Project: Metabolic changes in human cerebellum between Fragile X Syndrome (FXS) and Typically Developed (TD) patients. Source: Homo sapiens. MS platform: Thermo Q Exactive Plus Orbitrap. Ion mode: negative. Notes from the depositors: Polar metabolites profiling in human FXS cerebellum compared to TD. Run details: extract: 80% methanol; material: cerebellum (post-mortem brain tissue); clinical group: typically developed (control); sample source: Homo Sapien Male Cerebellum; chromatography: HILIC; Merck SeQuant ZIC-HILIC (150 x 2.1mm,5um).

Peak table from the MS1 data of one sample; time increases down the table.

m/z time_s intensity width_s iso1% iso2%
171.067 158 2.4e5 12 - -
134.035 158 2.4e5 12 - -
131.035 158 2.3e5 10 - -
186.078 158 2.1e5 12 - -
89.023 158 1.9e5 57 - -
159.067 158 1.9e5 12 - -
105.045 158 1.9e5 12 - -
122.035 158 1.3e5 10 - -
162.066 158 1.2e5 12 - -
189.077 158 1.1e5 10 - -
198.078 158 1.1e5 10 - -
172.062 158 1.0e5 10 - -
173.046 158 9.5e4 9 - -
146.071 158 9.4e4 10 - -
144.056 158 8.9e4 10 - -
134.071 158 7.9e4 10 - -
165.077 158 7.6e4 6 - -
201.077 158 6.8e4 6 - -
111.019 158 6.7e4 12 - -
184.062 158 6.3e4 10 - -
225.089 158 6.1e4 12 - -
152.046 158 5.6e4 9 - -
135.055 158 4.2e4 6 - -
133.059 158 4.1e4 9 - -
230.104 158 3.9e4 6 - -
115.050 158 3.7e4 6 - -
242.104 158 3.7e4 6 - -
239.105 158 3.6e4 6 - -
223.073 158 3.2e4 4 - -
216.143 158 3.1e4 16 - -
243.100 158 3.0e4 6 - -
241.084 158 2.9e4 6 - -
82.028 159 2.1e5 13 - -
131.070 159 5.5e4 32 - -
139.050 159 4.2e4 12 - -
72.008 159 3.6e4 32 - -
97.028 159 3.6e4 15 - -
100.003 159 3.0e4 7 - -
107.049 159 3.0e4 19 - -
133.991 160 2.3e5 15 - -
150.055 160 8.1e4 10 - -
233.096 160 3.4e4 45 - -
134.922 160 3.1e4 25 - -
220.065 162 1.7e5 34 14 3
160.948 163 4.3e4 157 - -
165.978 163 3.5e4 7 - -
130.086 163 2.8e4 22 - -
146.024 165 2.3e5 12 - -
131.035 165 2.3e5 6 - -
157.051 165 1.7e5 6 - -
107.024 165 1.2e5 6 - -
175.062 165 1.2e5 6 - -
147.067 165 1.2e5 6 - -
110.035 165 1.1e5 6 - -
108.019 165 9.7e4 6 - -
97.039 165 8.1e4 6 - -
173.046 165 7.2e4 6 - -
213.089 165 6.6e4 4 - -
190.073 165 5.6e4 6 - -
150.030 165 5.5e4 6 - -
108.055 165 5.3e4 6 - -
152.045 165 5.2e4 6 - -
96.055 165 5.0e4 6 - -
212.093 165 4.4e4 6 - -
109.076 165 3.1e4 73 - -
230.105 165 2.9e4 4 - -
183.967 165 2.9e4 19 - -
133.059 165 2.8e4 6 - -
146.024 169 2.5e5 7 - -
162.913 169 3.8e4 99 - -
105.045 171 2.5e5 6 - -
121.051 171 2.5e5 7 - -
124.050 171 2.5e5 4 - -
130.040 171 2.4e5 6 - -
133.051 171 2.3e5 6 - -
147.067 171 2.3e5 6 - -
82.040 171 2.2e5 7 - -
107.024 171 2.2e5 4 - -
99.019 171 2.2e5 6 - -
162.066 171 2.1e5 6 - -
175.062 171 2.1e5 4 - -
111.055 171 2.0e5 6 - -
138.066 171 2.0e5 6 - -
110.035 171 1.9e5 4 - -
118.040 171 1.8e5 7 - -
95.024 171 1.7e5 6 - -
81.044 171 1.6e5 7 - -
86.023 171 1.5e5 7 - -
189.077 171 1.5e5 6 - -
177.077 171 1.5e5 7 - -
114.018 171 1.5e5 7 - -
108.019 171 1.5e5 6 - -
144.056 171 1.4e5 4 - -
187.062 171 1.3e5 6 - -
125.035 171 1.3e5 7 - -
137.035 171 1.3e5 7 - -
121.040 171 1.2e5 7 - -
202.073 171 1.1e5 6 - -
146.035 171 1.0e5 4 - -
165.077 171 9.8e4 6 - -
